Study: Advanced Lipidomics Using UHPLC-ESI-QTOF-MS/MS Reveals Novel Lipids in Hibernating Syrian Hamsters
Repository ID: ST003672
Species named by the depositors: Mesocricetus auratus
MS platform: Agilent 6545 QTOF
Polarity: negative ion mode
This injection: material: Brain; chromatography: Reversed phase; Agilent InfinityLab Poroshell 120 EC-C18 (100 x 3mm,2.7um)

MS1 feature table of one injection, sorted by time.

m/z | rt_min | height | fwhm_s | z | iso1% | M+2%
560.3363 | 3.47 | 1.4e3 | 6 | - | - | -
670.3304 | 3.47 | 1.4e3 | 5 | - | - | -
516.3384 | 3.47 | 1.2e3 | 6 | - | - | -
447.3105 | 3.47 | 1.2e3 | 4 | - | - | -
660.3491 | 3.47 | 6.8e2 | 6 | - | - | -
886.5080 | 3.47 | 6.7e2 | 58 | - | - | -
752.3345 | 3.47 | 6.3e2 | 4 | - | - | -
553.3354 | 3.47 | 6.1e2 | 7 | - | - | -
395.3149 | 3.49 | 1.6e3 | 6 | 1 | 23 | -
578.3458 | 3.49 | 1.5e3 | 6 | - | - | -
403.3192 | 3.49 | 8.3e2 | 4 | - | - | -
327.2898 | 3.49 | 6.6e2 | 9 | - | - | -
432.3192 | 3.50 | 6.1e2 | 10 | - | - | -
790.5220 | 3.50 | 4.6e2 | 21 | - | - | -
319.2310 | 3.52 | 1.9e3 | 6 | - | - | -
615.3668 | 3.52 | 1.2e3 | 5 | 1 | 33 | -
495.3673 | 3.52 | 5.8e2 | 7 | - | - | -
395.2783 | 3.53 | 3.4e3 | 5 | - | - | -
585.5092 | 3.53 | 3.2e3 | 7 | 1 | 42 | -
613.5403 | 3.53 | 2.4e3 | 7 | - | - | -
413.2337 | 3.53 | 2.1e3 | 5 | - | - | -
707.5450 | 3.53 | 2.1e3 | 5 | - | - | -
396.2788 | 3.53 | 1.9e3 | 5 | - | - | -
374.2751 | 3.53 | 1.9e3 | 6 | - | - | -
391.2320 | 3.53 | 1.9e3 | 6 | - | - | -
422.2741 | 3.53 | 1.8e3 | 6 | - | - | -
726.3187 | 3.53 | 1.6e3 | 5 | 1 | 30 | -
667.5316 | 3.53 | 1.5e3 | 3 | - | - | -
325.2744 | 3.53 | 1.4e3 | 6 | - | - | -
297.1521 | 3.53 | 1.4e3 | 9 | - | - | -
265.1471 | 3.53 | 1.1e3 | 16 | - | - | -
351.2513 | 3.53 | 8.8e2 | 4 | - | - | -
394.2814 | 3.53 | 8.3e2 | 6 | - | - | -
698.4031 | 3.53 | 7.7e2 | 4 | - | - | -
502.2902 | 3.53 | 7.6e2 | 4 | - | - | -
808.3216 | 3.53 | 7.6e2 | 5 | - | - | -
530.2706 | 3.53 | 7.2e2 | 5 | - | - | -
394.3293 | 3.53 | 5.2e2 | 15 | - | - | -
353.3048 | 3.53 | 5.0e2 | 22 | - | - | -
887.5111 | 3.53 | 4.7e2 | 22 | - | - | -
644.3149 | 3.55 | 2.7e3 | 5 | - | - | -
409.2427 | 3.55 | 1.6e3 | 7 | 1 | 33 | -
441.2761 | 3.55 | 1.1e3 | 9 | - | - | -
449.2581 | 3.55 | 8.7e2 | 7 | - | - | -
608.3917 | 3.55 | 8.6e2 | 6 | 1 | 44 | -
538.4472 | 3.55 | 8.2e2 | 4 | - | - | -
531.2676 | 3.55 | 7.8e2 | 6 | - | - | -
666.2972 | 3.55 | 5.9e2 | 5 | - | - | -
414.2963 | 3.55 | 4.9e2 | 9 | - | - | -
471.2778 | 3.55 | 4.7e2 | 14 | - | - | -
527.3582 | 3.56 | 2.2e3 | 6 | 1 | 34 | -
435.2870 | 3.56 | 2.0e3 | 4 | - | - | -
503.3139 | 3.56 | 7.8e2 | 6 | - | - | -
530.3335 | 3.56 | 7.6e2 | 7 | - | - | -
553.3523 | 3.56 | 7.6e2 | 6 | - | - | -
440.2844 | 3.56 | 7.1e2 | 6 | - | - | -
872.5243 | 3.56 | 4.4e2 | 6 | - | - | -
567.3888 | 3.56 | 4.3e2 | 10 | - | - | -
353.2697 | 3.58 | 6.3e2 | 14 | - | - | -
487.3267 | 3.58 | 6.3e2 | 9 | - | - | -
127.0542 | 3.58 | 4.3e2 | 28 | - | - | -
98.9394 | 3.60 | 7.3e2 | 15 | - | - | -
485.3475 | 3.60 | 7.2e2 | 6 | - | - | -
799.4751 | 3.60 | 6.2e2 | 24 | - | - | -
373.3070 | 3.61 | 3.5e3 | 5 | - | - | -
511.3590 | 3.61 | 2.9e3 | 12 | - | - | -
372.3118 | 3.61 | 6.1e2 | 4 | - | - | -
410.3261 | 3.61 | 4.7e2 | 6 | - | - | -
120.0390 | 3.61 | 4.5e2 | 24 | - | - | -
253.2164 | 3.63 | 6.6e2 | 51 | - | - | -
519.2905 | 3.63 | 4.4e2 | 7 | - | - | -
477.3567 | 3.64 | 1.7e3 | 8 | 1 | 28 | -
509.3481 | 3.64 | 1.4e3 | 13 | 1 | 34 | -
588.3267 | 3.64 | 7.2e2 | 6 | - | - | -
199.1698 | 3.64 | 4.4e2 | 42 | - | - | -
592.3609 | 3.66 | 1.6e3 | 5 | 1 | 28 | -
604.3973 | 3.66 | 1.5e3 | 3 | - | - | -
451.3341 | 3.66 | 8.9e2 | 26 | - | - | -
815.4704 | 3.66 | 5.8e2 | 5 | - | - | -
157.0866 | 3.66 | 5.4e2 | 8 | - | - | -
183.0046 | 3.66 | 5.4e2 | 13 | - | - | -
774.5274 | 3.66 | 4.6e2 | 6 | - | - | -
417.3242 | 3.68 | 1.6e3 | 8 | 1 | 22 | -
751.4742 | 3.68 | 8.0e2 | 4 | - | - | -
375.2913 | 3.70 | 1.2e3 | 5 | - | - | -
606.3765 | 3.70 | 8.8e2 | 6 | - | - | -
146.9673 | 3.70 | 6.3e2 | 43 | - | - | -
497.3474 | 3.70 | 6.0e2 | 19 | - | - | -
110.0072 | 3.70 | 5.7e2 | 39 | - | - | -
513.3415 | 3.70 | 5.5e2 | 10 | - | - | -
580.3610 | 3.70 | 5.1e2 | 4 | - | - | -
797.4625 | 3.70 | 4.9e2 | 15 | 1 | 66 | -
157.1227 | 3.71 | 3.1e3 | 7 | - | - | -
630.3771 | 3.71 | 2.2e3 | 5 | - | - | -
473.3274 | 3.71 | 8.7e2 | 6 | - | - | -
413.3016 | 3.71 | 7.3e2 | 7 | - | - | -
532.3408 | 3.71 | 6.3e2 | 5 | - | - | -
513.3466 | 3.71 | 6.3e2 | 10 | - | - | -
143.9911 | 3.71 | 5.0e2 | 18 | - | - | -
757.4658 | 3.71 | 4.7e2 | 18 | 1 | 60 | -
132.9226 | 3.71 | 4.7e2 | 33 | - | - | -
523.3636 | 3.71 | 4.4e2 | 11 | - | - | -
499.3625 | 3.73 | 8.7e2 | 10 | - | - | -
870.5121 | 3.73 | 6.9e2 | 48 | - | - | -
514.3359 | 3.73 | 5.0e2 | 5 | - | - | -
399.3212 | 3.75 | 1.4e3 | 5 | - | - | -
79.9652 | 3.75 | 4.8e2 | 8 | - | - | -
96.9598 | 3.75 | 4.6e2 | 14 | - | - | -
765.4919 | 3.75 | 4.3e2 | 7 | - | - | -
429.3009 | 3.75 | 4.3e2 | 19 | - | - | -
417.3289 | 3.76 | 2.2e3 | 5 | - | - | -
862.5084 | 3.76 | 9.9e2 | 33 | - | - | -
715.9726 | 3.76 | 8.6e2 | 45 | - | - | -
441.3222 | 3.76 | 5.5e2 | 19 | - | - | -
80.9633 | 3.76 | 4.4e2 | 13 | - | - | -
562.3516 | 3.76 | 4.3e2 | 10 | - | - | -
131.0346 | 3.78 | 5.2e2 | 44 | - | - | -
491.3372 | 3.80 | 3.4e3 | 8 | 1 | 34 | -
519.2860 | 3.80 | 6.6e2 | 19 | - | - | -
817.4854 | 3.82 | 5.7e2 | 32 | 1 | 69 | -
282.9562 | 3.82 | 4.7e2 | 47 | - | - | -
783.4822 | 3.82 | 4.7e2 | 14 | - | - | -
868.4970 | 3.83 | 5.0e2 | 61 | 1 | 53 | -
180.9395 | 3.83 | 4.5e2 | 12 | - | - | -
816.4811 | 3.83 | 4.4e2 | 14 | - | - | -
643.4034 | 3.83 | 4.3e2 | 13 | - | - | -
509.3481 | 3.85 | 2.4e3 | 5 | 1 | 37 | -
477.3568 | 3.85 | 1.8e3 | 6 | 1 | 39 | -
644.3925 | 3.85 | 1.7e3 | 5 | 1 | 47 | -
413.3055 | 3.85 | 1.5e3 | 12 | 1 | 39 | -
449.3262 | 3.85 | 9.9e2 | 5 | - | - | -
485.3036 | 3.85 | 6.2e2 | 4 | - | - | -
721.4882 | 3.85 | 4.9e2 | 25 | - | - | -
333.2788 | 3.87 | 1.7e3 | 4 | - | - | -
468.2817 | 3.87 | 1.4e3 | 21 | - | - | -
515.3531 | 3.87 | 9.1e2 | 5 | - | - | -
513.3777 | 3.87 | 9.1e2 | 12 | - | - | -
469.2961 | 3.87 | 7.2e2 | 29 | - | - | -
156.9425 | 3.87 | 5.6e2 | 14 | - | - | -
882.5103 | 3.87 | 4.8e2 | 15 | - | - | -
546.3169 | 3.89 | 1.0e3 | 4 | - | - | -
529.3875 | 3.89 | 8.9e2 | 9 | - | - | -
632.3928 | 3.89 | 7.0e2 | 5 | - | - | -
416.3240 | 3.89 | 6.9e2 | 5 | - | - | -
451.3306 | 3.89 | 6.1e2 | 5 | - | - | -
89.0245 | 3.89 | 5.6e2 | 23 | - | - | -
628.3193 | 3.89 | 5.4e2 | 6 | - | - | -
866.5751 | 3.91 | 1.7e3 | 11 | 1 | 52 | -
949.5286 | 3.91 | 6.5e2 | 16 | - | - | -
797.4634 | 3.91 | 4.5e2 | 10 | - | - | -
882.5706 | 3.92 | 1.5e3 | 5 | 1 | 61 | -
931.5168 | 3.92 | 7.1e2 | 7 | 1 | 49 | -
898.5053 | 3.92 | 5.1e2 | 70 | - | - | -
593.0187 | 3.92 | 4.6e2 | 18 | - | - | -
948.5773 | 3.92 | 4.5e2 | 19 | - | - | -
829.5052 | 3.94 | 6.2e2 | 28 | - | - | -
127.0758 | 3.96 | 5.2e2 | 30 | - | - | -
465.3570 | 3.96 | 4.9e2 | 18 | - | - | -
671.5206 | 3.97 | 3.4e3 | 3 | - | - | -
703.5729 | 3.97 | 3.1e3 | 6 | 1 | 46 | 19
689.5567 | 3.97 | 2.3e3 | 8 | 1 | 52 | -
611.2764 | 3.97 | 2.2e3 | 6 | 1 | 24 | -
1204.2650 | 3.97 | 2.1e3 | 5 | 1 | 48 | -
753.5230 | 3.97 | 2.0e3 | 4 | - | - | -
391.2613 | 3.97 | 1.9e3 | 4 | - | - | -
509.4320 | 3.97 | 1.6e3 | 5 | 1 | 23 | -
368.2419 | 3.97 | 1.4e3 | 5 | - | - | -
835.5267 | 3.97 | 1.1e3 | 4 | 1 | 56 | -
349.2730 | 3.97 | 1.1e3 | 6 | - | - | -
487.2608 | 3.97 | 8.5e2 | 6 | - | - | -
405.2593 | 3.97 | 8.1e2 | 5 | - | - | -
693.2774 | 3.97 | 6.9e2 | 6 | - | - | -
863.5118 | 3.97 | 6.7e2 | 21 | - | - | -
541.3695 | 3.97 | 6.6e2 | 6 | - | - | -
847.5152 | 3.97 | 6.5e2 | 24 | - | - | -
917.5314 | 3.97 | 6.4e2 | 6 | 1 | 67 | -
390.2634 | 3.97 | 4.8e2 | 5 | - | - | -
719.6175 | 3.99 | 2.8e3 | 5 | 1 | 43 | -
479.3731 | 3.99 | 2.2e3 | 5 | 1 | 42 | -
613.3748 | 3.99 | 1.3e3 | 6 | - | - | -
421.2982 | 3.99 | 1.3e3 | 7 | - | - | -
393.2676 | 3.99 | 8.0e2 | 6 | - | - | -
735.6124 | 3.99 | 7.8e2 | 4 | - | - | -
737.4827 | 3.99 | 6.3e2 | 8 | - | - | -
845.5019 | 3.99 | 5.9e2 | 16 | - | - | -
563.3366 | 3.99 | 5.4e2 | 4 | - | - | -
395.2664 | 3.99 | 5.0e2 | 5 | - | - | -
622.5142 | 3.99 | 4.3e2 | 4 | - | - | -
475.3420 | 4.01 | 2.8e3 | 5 | 1 | 26 | -
610.5771 | 4.01 | 2.0e3 | 4 | - | - | -
590.3546 | 4.01 | 1.6e3 | 5 | 1 | 36 | -
469.3051 | 4.01 | 1.5e3 | 6 | 1 | 27 | -
451.3404 | 4.01 | 1.4e3 | 4 | - | - | -
983.0027 | 4.01 | 9.2e2 | 6 | - | - | -
614.3802 | 4.01 | 8.5e2 | 5 | - | - | -
96.9599 | 4.01 | 4.7e2 | 11 | - | - | -
407.2812 | 4.03 | 1.5e3 | 18 | - | - | -
589.4032 | 4.03 | 9.8e2 | 5 | - | - | -
527.3935 | 4.03 | 9.5e2 | 5 | - | - | -
435.3460 | 4.03 | 6.4e2 | 28 | - | - | -
